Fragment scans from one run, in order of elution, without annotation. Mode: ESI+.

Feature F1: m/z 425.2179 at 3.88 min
89.0581; 662 | 133.0833; 778 | 144.0745; 307 | 166.0878; 334 | 177.1098; 400 | 188.1007; 103 | 196.0828; 125 | 210.1123; 64 | 218.0969; 168 | 221.1355; 140 | 233.0683; 91 | 240.1093; 262 | 251.0785; 54 | 262.1222; 228 | 265.1625; 65 | 277.0950; 165 | 284.1353; 126 | 306.1508; 85 | 321.1196; 81 | 328.1607; 57 | 381.1969; 69 | 403.2074; 513 | 403.7082; 236 | 404.2100; 84 | 409.1720; 90 | 425.2203; 10000

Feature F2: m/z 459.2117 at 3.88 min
189.0428; 371 | 207.0519; 1057 | 233.0676; 1564 | 251.0770; 1716 | 277.0930; 1479 | 303.1083; 559 | 321.1218; 343 | 326.1461; 376 | 348.1581; 634 | 370.1729; 367 | 392.1848; 856 | 392.6866; 566 | 414.1978; 3381 | 414.7001; 1268 | 415.2037; 337 | 425.2185; 1036 | 425.7235; 334 | 426.2228; 332 | 428.2294; 9492 | 428.7310; 2871 | 429.2345; 656 | 436.2114; 10000 | 436.7138; 4719 | 437.2164; 1171 | 437.7161; 409

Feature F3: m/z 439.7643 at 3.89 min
86.0118; 2255 | 87.0406; 2876 | 89.0578; 10000 | 111.0400; 9312 | 120.0447; 7778 | 129.0495; 9414 | 133.0836; 7715 | 144.0736; 7158 | 155.0647; 7842 | 175.0920; 2876 | 177.0806; 3203 | 177.1070; 6309 | 178.1150; 1993 | 189.0414; 2778 | 193.0616; 5488 | 195.0591; 7285 | 199.0916; 2059 | 219.0762; 1929 | 251.0783; 2026 | 308.1485; 2190 | 331.9578; 2549 | 344.8978; 1863 | 400.1733; 1929 | 406.2237; 4934 | 406.7243; 2712 | 414.1941; 4478 | 414.7010; 5425 | 428.2227; 2288 | 436.7202; 1896 | 437.2238; 2484

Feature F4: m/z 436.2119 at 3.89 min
89.0583; 10000 | 111.0398; 3145 | 120.0466; 3601 | 129.0493; 5889 | 133.0509; 1437 | 133.0833; 6489 | 138.0308; 1854 | 142.0592; 1309 | 144.0744; 4163 | 147.0366; 1292 | 149.0361; 1364 | 155.0656; 2727 | 160.0422; 4836 | 166.0857; 2073 | 175.0519; 1146 | 177.1092; 3855 | 182.0567; 1418 | 188.1159; 1255 | 193.0614; 4292 | 195.0609; 3945 | 199.0901; 2382 | 204.0696; 2491 | 221.1325; 1854 | 251.0835; 1255 | 351.1587; 1164 | 392.1856; 3455 | 406.2135; 2673 | 414.1947; 3745 | 436.2152; 8145

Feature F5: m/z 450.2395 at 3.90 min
89.0580; 80 | 133.0835; 96 | 144.0744; 70 | 177.1098; 51 | 447.2331; 729 | 447.7353; 512 | 448.2364; 152 | 450.2423; 10000

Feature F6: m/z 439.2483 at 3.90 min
87.0424; 327 | 89.0581; 7188 | 102.0658; 381 | 122.0615; 376 | 124.0787; 468 | 131.0679; 478 | 133.0832; 10000 | 134.0869; 639 | 144.0744; 5493 | 155.0962; 332 | 166.0874; 2886 | 177.1095; 5811 | 178.1127; 552 | 188.1003; 1626 | 221.1356; 2032 | 265.1614; 508 | 283.1735; 490

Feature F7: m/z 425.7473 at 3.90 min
73.0271; 1378 | 80.0529; 1917 | 87.0425; 1065 | 89.0581; 9314 | 102.0656; 3655 | 111.0702; 661 | 117.0891; 329 | 124.0783; 2755 | 131.0672; 512 | 133.0835; 10000 | 134.0877; 575 | 144.0750; 1068 | 146.0903; 602 | 155.0968; 1186 | 166.0870; 472 | 175.0949; 353 | 177.1097; 2978 | 221.1355; 500 | 240.1099; 499 | 262.1241; 646 | 277.0921; 357 | 403.2067; 1016 | 403.7096; 482

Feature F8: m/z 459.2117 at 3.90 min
89.0572; 889 | 111.0389; 1334 | 120.0469; 1254 | 129.0509; 1509 | 133.0817; 948 | 155.0666; 612 | 177.0798; 496 | 177.1095; 704 | 193.0620; 1155 | 195.0589; 970 | 197.0580; 423 | 207.0499; 630 | 233.0682; 1221 | 234.0734; 423 | 251.0760; 1655 | 277.0940; 2487 | 284.1341; 390 | 303.1116; 379 | 321.1194; 452 | 326.1493; 580 | 348.1587; 427 | 370.1771; 521 | 370.6697; 605 | 392.1869; 1021 | 392.6948; 649 | 414.1967; 2344 | 414.7012; 1356 | 425.2215; 394 | 427.2546; 379 | 428.2281; 9536 | 428.7312; 3220 | 429.2324; 503 | 436.2116; 10000 | 436.7128; 3911 | 437.2129; 1353 | 437.7152; 386

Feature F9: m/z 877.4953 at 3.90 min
877.5000; 10000

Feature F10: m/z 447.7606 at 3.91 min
89.0580; 8451 | 122.0603; 653 | 133.0832; 10000 | 134.0868; 715 | 144.0748; 7385 | 166.0876; 4147 | 177.1097; 5888 | 188.1006; 3081 | 210.1133; 1103 | 221.1352; 2512 | 232.1268; 756 | 240.1102; 1502 | 262.1211; 1339 | 277.0920; 1030 | 284.1353; 1221 | 425.2193; 4453 | 425.7244; 1588 | 426.2221; 857 | 446.2074; 804

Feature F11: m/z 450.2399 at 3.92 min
89.0581; 100 | 133.0834; 98 | 144.0748; 58 | 177.1095; 51 | 447.2340; 732 | 447.7354; 504 | 448.2364; 163 | 450.2425; 10000

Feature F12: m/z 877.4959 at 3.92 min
133.0830; 68 | 877.5004; 10000

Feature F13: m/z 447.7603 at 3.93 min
87.0417; 666 | 89.0582; 9292 | 133.0840; 10000 | 144.0743; 5912 | 166.0873; 3899 | 177.1102; 5051 | 188.1007; 1837 | 196.0816; 576 | 210.1139; 796 | 218.0946; 770 | 221.1368; 1830 | 232.1280; 854 | 240.1097; 822 | 262.1218; 1641 | 265.1617; 636 | 277.0960; 656 | 284.1350; 1202 | 306.1487; 720 | 425.2219; 4363 | 425.7230; 1214 | 426.2235; 774 | 446.2136; 715

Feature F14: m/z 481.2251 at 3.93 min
189.0409; 401 | 207.0532; 313 | 233.0661; 991 | 251.0781; 837 | 277.0926; 865 | 348.1595; 414 | 370.1724; 452 | 392.1853; 394 | 414.1964; 775 | 436.2117; 2673 | 436.7108; 985 | 447.2318; 551 | 450.2418; 9453 | 450.7447; 2932 | 451.2484; 656 | 458.2238; 10000 | 458.7259; 4512 | 459.2273; 923 | 460.2253; 338

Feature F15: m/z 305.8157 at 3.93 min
89.0603; 991 | 100.9890; 1282 | 113.0339; 1229 | 145.0139; 2378 | 152.0555; 859 | 161.0618; 2971 | 163.0264; 4307 | 164.0309; 1123 | 174.0699; 1981 | 181.0343; 3130 | 183.0740; 3621 | 187.0234; 1373 | 189.0400; 6367 | 196.0800; 2893 | 205.0845; 1387 | 207.0511; 10000 | 211.0487; 1176 | 218.0934; 1797 | 225.0650; 1493 | 233.0683; 9736 | 234.0697; 1361 | 240.1106; 4175 | 248.0830; 819 | 249.1119; 753 | 251.0775; 9829 | 259.0823; 1176 | 262.1258; 1440 | 277.0942; 9141 | 284.1368; 1241 | 296.1093; 898 | 300.1127; 911 | 303.1124; 1743

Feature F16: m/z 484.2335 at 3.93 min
233.0663; 560 | 251.0777; 555 | 277.0948; 510 | 321.1172; 337 | 414.1980; 526 | 436.2122; 1072 | 436.7106; 586 | 437.2163; 396 | 450.2418; 10000 | 450.7443; 4719 | 451.2467; 1010 | 458.2249; 3870 | 458.7281; 2145 | 459.2272; 877

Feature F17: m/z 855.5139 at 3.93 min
73.0628; 530 | 87.0426; 1340 | 89.0573; 6016 | 131.0688; 853 | 132.0730; 581 | 133.0831; 10000 | 134.0851; 667 | 175.0947; 1505 | 177.1090; 6528 | 178.1130; 1405 | 219.1170; 423 | 221.1350; 1871 | 265.1611; 839 | 353.2170; 724 | 855.5015; 1649

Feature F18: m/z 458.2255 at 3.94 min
89.0577; 6484 | 102.0657; 326 | 111.0378; 329 | 120.0454; 411 | 124.0775; 657 | 131.0662; 429 | 133.0833; 10000 | 134.0885; 342 | 144.0739; 4744 | 146.0900; 329 | 155.0968; 392 | 160.0426; 877 | 166.0872; 2266 | 177.1097; 5273 | 182.0586; 551 | 188.0999; 1021 | 204.0679; 464 | 221.1371; 1729 | 265.1627; 514 | 283.1768; 345 | 428.2327; 403 | 436.2144; 464

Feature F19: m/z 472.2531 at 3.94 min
89.0582; 76 | 133.0831; 98 | 144.0741; 64 | 177.1085; 56 | 469.2472; 603 | 469.7483; 387 | 470.2495; 134 | 472.2554; 10000

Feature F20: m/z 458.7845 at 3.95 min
87.0429; 461 | 89.0580; 7920 | 102.0654; 549 | 124.0784; 497 | 131.0676; 460 | 133.0835; 10000 | 134.0868; 527 | 144.0742; 4583 | 166.0872; 2062 | 177.1094; 5132 | 178.1128; 423 | 188.1008; 690 | 210.1129; 430 | 221.1355; 1864 | 265.1607; 439 | 283.1724; 356 | 457.2319; 776

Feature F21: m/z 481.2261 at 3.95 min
87.0422; 511 | 89.0591; 2339 | 111.0411; 989 | 120.0455; 2261 | 129.0496; 1553 | 131.0690; 446 | 133.0831; 4312 | 145.0163; 649 | 155.0635; 1292 | 160.0394; 1226 | 177.0788; 491 | 177.1078; 760 | 189.0388; 518 | 193.0634; 957 | 195.0572; 754 | 207.0540; 623 | 233.0676; 1016 | 251.0757; 1350 | 265.0995; 616 | 277.0957; 1226 | 348.1626; 472 | 349.0784; 1323 | 370.1648; 479 | 392.1860; 511 | 415.1964; 564 | 427.2270; 426 | 436.2082; 1428 | 436.7177; 701 | 447.7285; 793 | 450.2419; 9214 | 450.7440; 2693 | 451.2583; 931 | 458.2242; 10000 | 458.7285; 5405 | 459.2278; 596 | 478.2305; 432

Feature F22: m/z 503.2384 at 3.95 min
233.0679; 671 | 251.0793; 834 | 277.0920; 638 | 370.1700; 453 | 436.2141; 769 | 458.2251; 1875 | 458.7272; 750 | 469.2466; 723 | 472.2545; 9658 | 472.7580; 3472 | 473.2587; 887 | 480.2372; 10000 | 480.7398; 4495 | 481.2403; 1580 | 481.7430; 308 | 482.2349; 380

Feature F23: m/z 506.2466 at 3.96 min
233.0682; 518 | 277.0940; 479 | 458.2253; 919 | 458.7296; 334 | 472.2557; 10000 | 472.7571; 5015 | 473.2571; 1194 | 480.2388; 3628 | 480.7390; 2372 | 481.2407; 770

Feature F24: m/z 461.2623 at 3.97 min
87.0426; 424 | 89.0580; 8105 | 90.0614; 371 | 102.0653; 466 | 122.0612; 610 | 131.0680; 344 | 133.0834; 10000 | 134.0867; 726 | 144.0745; 6089 | 166.0872; 3054 | 177.1096; 5913 | 178.1128; 711 | 188.1000; 1508 | 210.1131; 585 | 221.1357; 2052 | 265.1622; 522 | 283.1724; 468 | 331.1715; 343

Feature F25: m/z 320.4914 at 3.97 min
89.0566; 748 | 93.0703; 682 | 126.0405; 845 | 130.9981; 791 | 144.0555; 953 | 145.0158; 1451 | 155.0621; 629 | 161.0633; 3142 | 163.0257; 1896 | 174.0698; 3013 | 175.0316; 791 | 181.0380; 1267 | 183.0770; 1127 | 189.0414; 3977 | 196.0818; 2460 | 207.0520; 5874 | 218.0965; 5288 | 219.0966; 1138 | 225.0629; 1365 | 233.0672; 10000 | 240.1068; 1711 | 242.9396; 661 | 249.1165; 726 | 251.0789; 8657 | 257.1212; 1040 | 258.1145; 1431 | 259.0788; 1582 | 262.1210; 1766 | 277.0926; 7476 | 278.0887; 823 | 284.1338; 823 | 303.1111; 1398 | 306.1473; 1170

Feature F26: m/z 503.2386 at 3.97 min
233.0670; 472 | 277.0925; 572 | 370.1728; 518 | 392.1869; 366 | 436.2130; 479 | 458.2225; 1663 | 458.7271; 493 | 469.2499; 514 | 469.7504; 303 | 472.2549; 9360 | 472.7561; 3276 | 473.2593; 1048 | 480.2386; 10000 | 480.7398; 4846 | 481.2430; 1027 | 481.7412; 385 | 482.2357; 416

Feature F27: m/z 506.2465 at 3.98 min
233.0668; 328 | 277.0930; 668 | 458.2237; 751 | 458.7271; 707 | 472.2557; 10000 | 472.7588; 4424 | 473.2595; 1375 | 480.2362; 3032 | 480.7389; 2688 | 481.2417; 967

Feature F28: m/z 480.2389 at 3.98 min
87.0427; 908 | 89.0581; 6611 | 90.0612; 607 | 102.0657; 587 | 124.0793; 885 | 131.0680; 648 | 133.0833; 10000 | 144.0741; 5391 | 155.0972; 1026 | 166.0874; 3362 | 175.0946; 492 | 177.1096; 6035 | 178.1142; 385 | 182.0569; 340 | 188.1006; 1443 | 199.0940; 408 | 199.1207; 498 | 210.1132; 396 | 221.1353; 1898 | 232.1281; 383 | 283.1715; 316 | 458.2244; 319 | 480.2447; 597

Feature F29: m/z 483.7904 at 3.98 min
87.0422; 322 | 89.0583; 8262 | 90.0621; 326 | 122.0621; 367 | 131.0687; 447 | 133.0835; 10000 | 134.0868; 591 | 144.0740; 6509 | 166.0873; 4868 | 177.1093; 5913 | 178.1118; 537 | 188.1008; 2323 | 210.1135; 681 | 221.1356; 2389 | 232.1257; 371 | 265.1613; 620 | 283.1722; 453 | 349.1789; 376 | 463.2505; 332 | 479.2431; 377

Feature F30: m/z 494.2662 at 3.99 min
89.0580; 89 | 133.0836; 78 | 144.0744; 67 | 166.0875; 54 | 491.2603; 520 | 491.7622; 347 | 492.2630; 119 | 494.2690; 10000

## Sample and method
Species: Homo sapiens
Acquired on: maXis
Run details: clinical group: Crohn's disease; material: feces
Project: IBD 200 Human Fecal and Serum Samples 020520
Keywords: human, fecal, IBD
MassIVE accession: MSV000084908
